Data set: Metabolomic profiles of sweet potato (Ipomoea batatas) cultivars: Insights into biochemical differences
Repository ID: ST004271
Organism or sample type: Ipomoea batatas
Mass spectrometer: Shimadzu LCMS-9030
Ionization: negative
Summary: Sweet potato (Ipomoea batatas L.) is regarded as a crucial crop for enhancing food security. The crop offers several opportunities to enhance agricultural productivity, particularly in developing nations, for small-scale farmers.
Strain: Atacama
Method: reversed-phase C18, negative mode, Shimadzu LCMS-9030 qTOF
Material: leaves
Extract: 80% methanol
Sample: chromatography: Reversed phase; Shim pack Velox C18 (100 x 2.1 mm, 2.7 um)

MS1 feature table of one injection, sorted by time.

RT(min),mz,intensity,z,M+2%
7.14,576.3236,2.0e3,-,-
7.14,581.5881,1.6e3,2,-
7.14,676.1970,1.5e3,-,-
7.14,582.0396,1.4e3,-,-
7.14,574.3375,1.1e3,-,-
7.14,574.8465,2.5e3,-,-
7.14,580.9261,2.4e3,-,-
7.14,575.1291,1.8e3,-,-
7.14,574.7627,1.8e3,-,-
7.14,573.2123,1.3e3,-,-
7.14,572.3695,1.1e3,-,-
7.14,573.3451,1.1e3,-,-
7.15,580.0623,2.8e3,-,-
7.15,579.5728,2.7e3,3,-
7.15,574.2134,2.2e3,-,-
7.15,576.5386,1.9e3,-,-
7.15,576.1700,1.9e3,-,-
7.15,573.2333,1.5e3,2,-
7.15,574.9033,1.5e3,-,-
7.15,576.4354,1.4e3,-,-
7.15,576.7121,1.3e3,-,-
7.15,581.4774,1.3e3,-,-
7.15,580.6128,1.2e3,-,-
7.15,574.9318,2.2e3,-,-
7.15,579.7058,1.8e3,-,-
7.15,576.3504,1.4e3,-,-
7.15,574.0727,1.2e3,-,-
7.15,575.7365,1.1e3,-,-
7.15,578.5641,3.7e3,-,-
7.15,574.5792,2.8e3,-,-
7.15,576.6137,2.0e3,-,-
7.15,575.1612,1.6e3,-,-
7.15,573.7216,1.4e3,-,-
7.16,537.3294,3.6e3,-,-
7.16,580.9751,3.0e3,-,-
7.16,576.9356,2.1e3,-,-
7.16,200.8584,1.6e3,-,-
7.16,573.3787,1.4e3,-,-
7.16,532.3217,1.2e3,-,-
7.16,579.8330,3.5e3,-,-
7.16,579.3944,1.8e3,-,-
7.16,574.9968,1.8e3,-,-
7.16,575.6771,1.4e3,-,-
7.16,576.4711,1.2e3,-,-
7.16,573.2926,1.2e3,-,-
7.16,572.4321,1.1e3,-,-
7.16,134.8943,3.0e3,-,-
7.16,579.7394,2.0e3,-,-
7.16,575.3624,1.9e3,-,-
7.16,574.3861,1.9e3,2,-
7.16,574.5308,1.6e3,-,-
7.16,576.5193,1.5e3,-,-
7.16,575.2895,1.4e3,-,-
7.16,574.4427,1.3e3,3,-
7.16,572.8412,1.2e3,-,-
7.16,573.1024,1.2e3,-,-
7.16,576.5710,1.1e3,-,-
7.17,576.6870,1.9e3,-,-
7.17,576.9592,1.4e3,-,-
7.17,762.5307,1.3e3,-,-
7.17,718.1947,1.9e3,1,-
7.17,574.6677,1.7e3,-,-
7.17,575.6488,1.3e3,-,-
7.17,576.2193,1.3e3,-,-
7.17,594.1377,1.1e3,-,-
7.17,574.6278,1.1e3,-,-
7.18,574.4673,1.7e3,-,-
7.18,621.2389,1.8e3,-,-
7.18,572.9267,1.3e3,-,-
7.18,136.8916,1.2e3,-,-
7.18,594.9288,1.2e3,-,-
7.18,579.8765,4.4e3,-,-
7.18,575.7050,1.7e3,-,-
7.18,573.4607,1.4e3,-,-
7.18,594.8518,1.2e3,-,-
7.19,531.3186,4.2e3,-,-
7.19,662.2645,1.8e3,-,-
7.19,575.1265,1.6e3,-,-
7.19,575.3429,1.4e3,-,-
7.19,575.8295,1.3e3,-,-
7.19,576.6389,1.2e3,-,-
7.19,575.9782,1.2e3,-,-
7.19,565.2701,2.6e3,-,-
7.19,576.9271,1.9e3,-,-
7.19,575.0239,1.7e3,-,-
7.19,593.1982,1.4e3,-,-
7.19,766.5265,1.4e3,-,-
7.20,375.1856,3.3e3,-,-
7.20,636.2331,1.9e3,-,-
7.20,573.2910,1.8e3,-,-
7.20,576.9640,1.6e3,-,-
7.20,576.2369,1.3e3,-,-
7.20,661.2617,4.2e3,-,-
7.20,662.2570,2.2e3,-,-
7.20,576.8121,1.8e3,-,-
7.20,576.5628,1.3e3,-,-
7.20,411.1626,1.1e3,-,-
7.21,506.3081,2.4e3,-,-
7.21,576.8400,1.5e3,-,-
7.21,553.3168,1.4e3,-,-
